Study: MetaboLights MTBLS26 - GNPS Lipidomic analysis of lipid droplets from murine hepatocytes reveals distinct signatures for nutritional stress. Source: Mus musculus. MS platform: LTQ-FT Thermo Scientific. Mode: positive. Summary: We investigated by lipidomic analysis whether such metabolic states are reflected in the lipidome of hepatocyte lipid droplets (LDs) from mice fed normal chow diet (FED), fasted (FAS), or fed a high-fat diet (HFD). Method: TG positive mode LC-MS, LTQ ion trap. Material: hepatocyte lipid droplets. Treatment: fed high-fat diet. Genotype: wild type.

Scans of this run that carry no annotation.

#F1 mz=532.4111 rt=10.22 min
mass	Abund
167.160	0.074
186.087	0.025
204.053	0.021
273.161	0.433
274.209	0.258
291.131	0.117
292.063	0.185
345.130	0.713
346.151	1.000
464.834	0.038
514.062	0.529
515.269	0.301

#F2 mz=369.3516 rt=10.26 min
mass	Abund
95.006	0.129
121.058	0.135
134.994	0.545
147.013	0.509
149.020	0.395
161.113	0.515
163.110	0.225
175.149	0.424
189.040	0.353
201.121	0.204
203.113	0.316
215.174	0.343
217.161	0.247
219.174	0.185
229.080	0.340
233.117	0.561
243.121	1.000
245.296	0.161
247.260	0.277
257.241	0.385
259.281	0.562
271.265	0.140
273.323	0.321
281.090	0.367
287.296	0.495
313.271	0.210
327.085	0.413
351.144	0.152

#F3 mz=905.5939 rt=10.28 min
mass	Abund
386.131	0.139
484.273	0.044
600.584	0.103
604.455	0.056
623.432	0.294
645.587	1.000
744.500	0.121
808.859	0.115
818.000	0.047
837.042	0.107
837.599	0.394
855.225	0.145
858.545	0.066
878.952	0.162
886.818	0.046

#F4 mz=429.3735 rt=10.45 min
mass	Abund
137.143	0.029
149.096	0.035
162.999	0.142
165.015	0.753
173.047	0.039
175.000	0.064
177.115	0.032
179.046	0.023
189.175	0.032
191.123	0.063
201.159	0.032
205.037	0.162
219.130	0.055
233.181	0.027
289.271	0.022
303.085	0.026
317.225	0.023
340.957	1.000
342.045	0.021
358.667	0.069
383.164	0.020
387.233	0.024
401.378	0.119
411.168	0.183

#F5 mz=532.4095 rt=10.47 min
mass	Abund
125.947	0.028
167.046	0.023
185.194	0.046
186.189	0.044
227.164	0.064
273.240	0.342
274.195	0.504
291.090	0.146
291.770	0.027
292.280	0.112
318.310	0.025
345.282	0.897
346.123	1.000
395.867	0.026
397.047	0.052
424.864	0.036
446.722	0.055
447.224	0.027
464.049	0.025
464.860	0.036
487.411	0.054
501.413	0.023
513.400	0.028
514.074	0.893
515.180	0.757

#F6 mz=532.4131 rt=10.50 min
mass	Abund
189.230	0.039
273.125	0.622
274.150	0.644
291.212	0.163
292.155	0.292
345.114	0.873
346.183	1.000
400.321	0.036
424.852	0.027
463.791	0.069
474.221	0.024
490.412	0.021
514.106	0.545
515.232	0.498

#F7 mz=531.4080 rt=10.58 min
mass	Abund
122.932	0.022
166.954	0.050
185.130	0.058
273.113	0.547
290.983	0.180
345.117	1.000
513.021	0.435

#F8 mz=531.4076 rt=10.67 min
mass	Abund
122.977	0.022
125.042	0.024
167.101	0.030
185.045	0.071
255.109	0.031
273.078	0.503
291.012	0.167
345.160	1.000
363.088	0.024
462.949	0.021
513.011	0.371
513.656	0.020

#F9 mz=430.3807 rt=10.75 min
mass	Abund
120.942	0.084
136.046	0.109
137.126	0.040
149.098	0.052
163.986	0.740
164.973	1.000
166.053	0.082
177.118	0.041
187.130	0.037
191.083	0.029
205.054	0.732
206.183	0.025
311.350	0.070
341.005	0.073
341.944	0.296
343.155	0.020
387.216	0.167
402.432	0.041
412.334	0.041

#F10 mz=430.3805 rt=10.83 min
mass	Abund
120.942	0.096
136.005	0.102
137.099	0.043
149.113	0.049
152.084	0.023
163.011	0.029
163.988	0.815
164.986	1.000
166.095	0.089
176.939	0.028
177.926	0.021
187.134	0.025
190.111	0.020
191.156	0.022
205.053	0.870
219.153	0.051
311.268	0.066
340.945	0.097
341.945	0.287
342.894	0.028
359.778	0.023
387.240	0.221
401.196	0.029
412.458	0.050

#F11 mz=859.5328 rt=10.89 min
mass	Abund
208.909	0.051
283.070	0.812
284.141	0.117
599.606	0.380
652.503	0.121
674.382	1.000
771.534	0.240
772.485	0.970
791.775	0.122
833.676	0.193
841.559	0.396

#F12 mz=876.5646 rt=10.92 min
mass	Abund
331.232	0.044
572.319	0.054
691.410	0.056
693.553	0.090
789.528	0.161
808.612	1.000
816.675	0.045
817.432	0.188
818.561	0.078
830.222	0.039
842.140	0.042
843.778	0.037
854.501	0.084
858.533	0.075

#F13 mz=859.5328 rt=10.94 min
mass	Abund
207.954	0.159
208.818	0.041
283.063	0.618
446.818	0.035
466.223	0.104
599.388	0.270
652.364	0.116
673.224	0.132
673.732	0.167
674.539	1.000
692.676	0.102
761.764	0.085
771.432	0.305
772.448	0.816
801.493	0.114
814.178	0.174
835.685	0.075
841.182	0.050

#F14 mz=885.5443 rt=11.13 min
mass	Abund
282.862	0.042
377.226	0.038
385.041	0.034
399.131	0.041
510.257	0.114
625.508	0.205
699.452	0.062
700.502	1.000
710.779	0.056
797.495	0.060
798.624	0.099
824.364	0.020
846.858	0.047

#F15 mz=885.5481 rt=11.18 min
mass	Abund
283.225	0.027
293.223	0.044
513.410	0.025
556.582	0.029
625.482	0.143
659.043	0.029
700.412	1.000
743.951	0.031
767.323	0.027
787.633	0.057
797.676	0.074
798.539	0.287
803.492	0.029
816.808	0.054
867.015	0.078
867.546	0.084
868.277	0.052

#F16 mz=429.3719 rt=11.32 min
mass	Abund
137.164	0.028
149.063	0.041
163.099	0.106
164.986	0.720
173.134	0.035
175.174	0.044
177.053	0.026
191.135	0.067
205.087	0.125
219.151	0.057
233.105	0.022
261.118	0.024
275.247	0.024
340.986	1.000
342.131	0.023
345.283	0.025
358.676	0.109
383.387	0.027
401.373	0.121
411.239	0.165

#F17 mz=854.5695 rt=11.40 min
mass	Abund
300.218	0.114
396.409	0.084
443.499	0.111
473.182	0.063
526.091	0.041
544.414	0.173
715.946	0.117
758.365	0.217
767.565	1.000
769.628	0.212
793.955	0.171
794.463	0.255
795.436	0.326
811.091	0.040
818.545	0.042
836.388	0.344
837.636	0.044

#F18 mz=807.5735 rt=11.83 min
mass	Abund
183.928	1.000
185.053	0.163
487.178	0.022
503.591	0.022
552.374	0.227
720.644	0.037
729.990	0.034
749.916	0.037

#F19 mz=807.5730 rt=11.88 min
mass	Abund
183.951	1.000
185.097	0.152
479.733	0.026
480.265	0.063
487.255	0.025
552.189	0.155
666.456	0.033
749.358	0.040
765.421	0.066

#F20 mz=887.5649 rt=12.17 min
mass	Abund
227.182	0.050
283.133	0.137
331.364	0.044
343.184	0.136
492.273	0.054
549.545	0.058
627.529	0.589
772.545	0.061
802.589	0.147
824.455	0.056
827.440	0.273
829.212	1.000
841.909	0.059
842.545	0.053
851.636	0.046
855.495	0.116
869.047	0.112

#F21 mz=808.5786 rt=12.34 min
mass	Abund
184.011	0.512
185.086	0.090
186.136	0.059
301.268	0.025
373.222	0.105
415.335	0.045
437.121	0.021
480.196	0.320
487.319	0.312
509.149	0.059
530.274	0.062
552.313	1.000
553.408	0.059
623.489	0.061
750.173	0.057
765.395	0.280
766.695	0.046

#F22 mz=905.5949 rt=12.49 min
mass	Abund
492.505	0.084
649.052	0.104
769.455	0.048
779.818	0.040
792.326	0.088
798.412	0.086
817.684	0.081
818.578	0.285
820.455	0.053
836.455	0.048
837.637	1.000
845.455	0.036
874.889	0.218
887.135	0.320

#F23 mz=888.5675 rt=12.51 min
mass	Abund
204.091	0.073
282.986	0.280
343.272	0.233
449.545	0.052
502.322	0.181
602.501	0.205
628.490	0.685
631.766	0.125
701.273	0.050
762.584	0.165
768.510	0.144
801.914	0.216
803.348	0.378
803.909	0.057
820.567	0.680
828.386	1.000
830.458	0.226
842.054	0.141
844.455	0.056

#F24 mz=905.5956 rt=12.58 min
mass	Abund
287.225	0.075
307.273	0.034
531.364	0.028
581.727	0.037
603.320	0.083
645.455	0.030
715.680	0.126
747.322	0.092
798.725	0.112
808.636	0.028
817.773	0.105
818.311	0.082
818.823	0.265
820.494	0.072
836.971	0.287
837.635	1.000
847.273	0.034
854.316	0.059
877.909	0.040
887.314	0.096

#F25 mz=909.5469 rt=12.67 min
mass	Abund
282.939	0.362
341.303	0.028
627.451	0.113
649.455	1.000
667.567	0.022

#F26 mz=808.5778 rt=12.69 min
mass	Abund
183.983	1.000
185.039	0.175
186.089	0.050
480.350	0.064
487.208	0.049
552.297	0.148
623.542	0.040
628.444	0.081
646.581	0.041
750.687	0.021
765.364	0.083

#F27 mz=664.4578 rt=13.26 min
mass	Abund
551.243	0.063
552.228	0.242
607.325	0.158
608.257	1.000

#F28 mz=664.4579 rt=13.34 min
mass	Abund
551.196	0.070
552.197	0.245
607.322	0.145
608.272	1.000

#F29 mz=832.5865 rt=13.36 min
mass	Abund
389.311	0.024
522.266	0.052
550.318	0.074
647.589	0.028
649.452	0.038
692.640	0.042
745.395	1.000
772.437	0.401
773.427	0.254
786.434	0.088

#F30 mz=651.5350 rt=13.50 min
mass	Abund
153.020	0.073
157.005	0.094
159.074	0.079
165.006	0.071
167.015	0.071
169.122	0.146
171.138	0.120
173.127	0.087
181.145	0.090
183.035	0.114
185.158	0.117
187.096	0.083
195.128	0.090
197.110	0.079
199.199	0.110
201.149	0.112
207.112	0.059
209.100	0.094
211.200	0.120
213.022	0.093
223.214	0.060
225.122	0.058
227.228	0.056
237.271	0.059
239.218	0.096
341.255	1.000
367.275	0.084
633.555	0.054

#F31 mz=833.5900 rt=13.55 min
mass	Abund
282.693	0.050
341.091	0.086
505.364	0.021
522.362	0.157
576.273	0.021
650.490	0.050
670.588	0.063
732.323	0.043
745.422	0.211
746.568	1.000
747.769	0.039
748.273	0.026
773.653	0.118
774.480	0.186
815.727	0.025

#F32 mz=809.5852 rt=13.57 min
mass	Abund
183.996	1.000
185.036	0.231
186.059	0.109
628.436	0.046
629.577	0.044
647.547	0.036
750.654	0.027
751.463	0.039

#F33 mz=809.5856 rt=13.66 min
mass	Abund
183.997	1.000
184.981	0.229
186.108	0.108
629.602	0.022
647.673	0.020

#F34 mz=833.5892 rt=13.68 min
mass	Abund
267.041	0.026
522.197	0.042
550.527	0.074
551.386	0.064
569.045	0.052
645.397	0.031
648.503	0.038
649.678	0.029
650.236	0.032
653.734	0.079
745.593	0.060
746.569	1.000
774.536	0.059
787.131	0.044
790.140	0.028
816.309	0.038

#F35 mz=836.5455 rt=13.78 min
mass	Abund
341.333	0.051
373.233	0.164
443.250	0.110
465.255	0.048
485.465	0.030
486.139	0.020
487.204	0.251
508.293	0.341
509.348	0.037
530.149	0.039
552.176	1.000
651.503	0.989
738.562	0.152
778.540	0.047
793.556	0.229

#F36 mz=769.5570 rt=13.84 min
mass	Abund
342.309	0.046
465.492	0.156
485.293	0.300
597.364	0.020
628.506	0.923
631.225	0.076
645.382	1.000
726.594	0.061

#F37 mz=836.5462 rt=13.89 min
mass	Abund
341.334	0.041
373.292	0.100
443.293	0.067
465.362	0.047
487.272	0.481
508.231	0.372
509.219	0.058
530.305	0.065
552.214	1.000
553.185	0.041
651.462	0.448
691.618	0.037
738.415	0.132
749.596	0.048
777.457	0.025
793.369	0.441
794.491	0.046

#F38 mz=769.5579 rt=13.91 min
mass	Abund
213.182	0.022
283.291	0.106
441.053	0.048
485.265	0.116
588.150	0.058
628.485	0.527
645.416	1.000
711.585	0.078
726.410	0.061
735.636	0.023

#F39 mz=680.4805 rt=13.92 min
mass	Abund
255.317	0.162
311.341	0.394
396.958	0.135
477.273	0.084
495.091	0.055
509.182	0.067
567.135	0.123
599.507	0.121
617.688	0.135
624.091	0.055
633.818	0.064
661.501	0.110
662.776	0.113
663.403	1.000

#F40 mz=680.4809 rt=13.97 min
mass	Abund
199.047	0.111
407.364	0.037
459.684	0.089
495.182	0.062
511.455	0.057
568.045	0.388
568.683	0.101
612.727	0.039
613.727	0.036
622.499	0.076
623.000	0.055
624.056	0.094
635.727	0.036
663.306	1.000

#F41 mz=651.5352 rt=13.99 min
mass	Abund
155.079	0.074
157.091	0.102
158.978	0.103
165.086	0.095
167.096	0.081
169.076	0.149
171.118	0.141
173.109	0.088
179.191	0.052
181.062	0.104
183.161	0.139
185.081	0.085
187.155	0.064
195.108	0.113
197.059	0.120
199.175	0.103
201.185	0.126
207.165	0.054
209.130	0.104
211.116	0.098
213.115	0.103
223.132	0.080
225.082	0.053
239.113	0.093
253.239	0.097
267.170	0.092
341.248	1.000
367.244	0.086

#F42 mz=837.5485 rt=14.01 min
mass	Abund
342.416	0.025
373.297	0.217
374.254	0.152
443.310	0.054
444.208	0.072
487.301	0.250
488.212	0.320
508.304	0.363
509.277	0.277
528.405	0.020
530.401	0.044
531.408	0.026
552.205	0.880
553.200	1.000
652.310	0.090
652.837	0.092
692.312	0.028
739.512	0.184
777.508	0.066
778.548	0.039
793.374	0.071
794.488	0.595

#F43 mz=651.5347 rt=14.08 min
mass	Abund
155.013	0.077
157.064	0.137
159.090	0.098
165.082	0.078
167.137	0.070
169.098	0.136
171.096	0.146
173.157	0.090
180.995	0.176
183.138	0.153
185.116	0.107
187.062	0.069
194.991	0.112
197.127	0.144
199.161	0.133
201.054	0.093
209.030	0.061
211.079	0.112
213.130	0.075
221.140	0.080
223.039	0.104
227.183	0.072
237.140	0.084
239.210	0.074
293.203	0.059
311.253	0.064
341.274	1.000
367.224	0.088

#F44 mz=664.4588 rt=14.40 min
mass	Abund
351.177	0.098
352.183	0.030
407.189	0.059
408.337	0.021
551.254	0.093
552.212	0.257
607.287	0.247
608.242	1.000

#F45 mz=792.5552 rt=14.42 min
mass	Abund
264.199	0.117
612.369	0.049
650.460	0.029
651.430	1.000
748.448	0.053
749.492	0.202

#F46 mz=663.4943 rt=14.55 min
mass	Abund
283.225	0.020
351.165	0.117
407.216	0.100
495.253	0.030
551.201	0.292
607.224	1.000
607.751	0.034

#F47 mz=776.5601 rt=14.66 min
mass	Abund
385.303	0.330
392.348	1.000
613.599	0.024
732.961	0.031
733.863	0.026
758.371	0.245

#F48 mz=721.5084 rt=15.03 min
mass	Abund
184.091	0.055
283.267	1.000
284.326	0.531
597.495	0.458
652.727	0.047
661.311	0.105
703.743	0.152

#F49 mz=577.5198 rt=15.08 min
mass	Abund
135.079	0.133
137.127	0.089
149.026	0.146
150.982	0.092
153.085	0.036
163.022	0.086
165.149	0.095
177.142	0.075
221.212	0.059
237.219	0.061
238.182	0.055
239.054	0.347
246.145	0.036
247.257	0.319
264.248	0.097
265.165	1.000
266.280	0.055
311.306	0.050
313.214	0.414
314.379	0.088
319.170	0.092
320.235	0.131
321.258	0.156
323.331	0.034
341.309	0.051
503.508	0.144
558.724	0.042
559.743	0.108

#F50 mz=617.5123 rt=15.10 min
mass	Abund
170.877	0.040
175.180	0.048
185.141	0.027
187.137	0.030
189.184	0.094
203.203	0.174
213.219	0.023
245.196	0.041
259.169	0.141
264.293	0.034
269.160	0.385
287.161	1.000
303.265	0.054
304.151	0.027
305.234	0.089
313.199	0.889
314.260	0.044
335.309	0.085
337.202	0.055
338.394	0.032
339.372	0.184
340.289	0.034
343.336	0.069
359.318	0.178
360.204	0.323
361.271	0.737
362.298	0.054
599.393	0.767

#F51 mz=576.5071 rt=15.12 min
mass	Abund
135.099	0.301
137.101	0.175
149.055	0.242
161.145	0.125
163.118	0.259
177.123	0.134
219.108	0.240
237.218	0.550
238.166	0.282
239.041	0.278
245.156	0.239
246.195	0.199
247.292	0.132
263.145	0.546
264.185	0.511
265.161	0.479
266.256	0.420
311.292	0.139
313.245	0.580
314.231	0.500
319.242	1.000
320.199	0.794
339.219	0.481
340.301	0.504
501.499	0.154
502.517	0.370
558.414	0.232
559.363	0.320
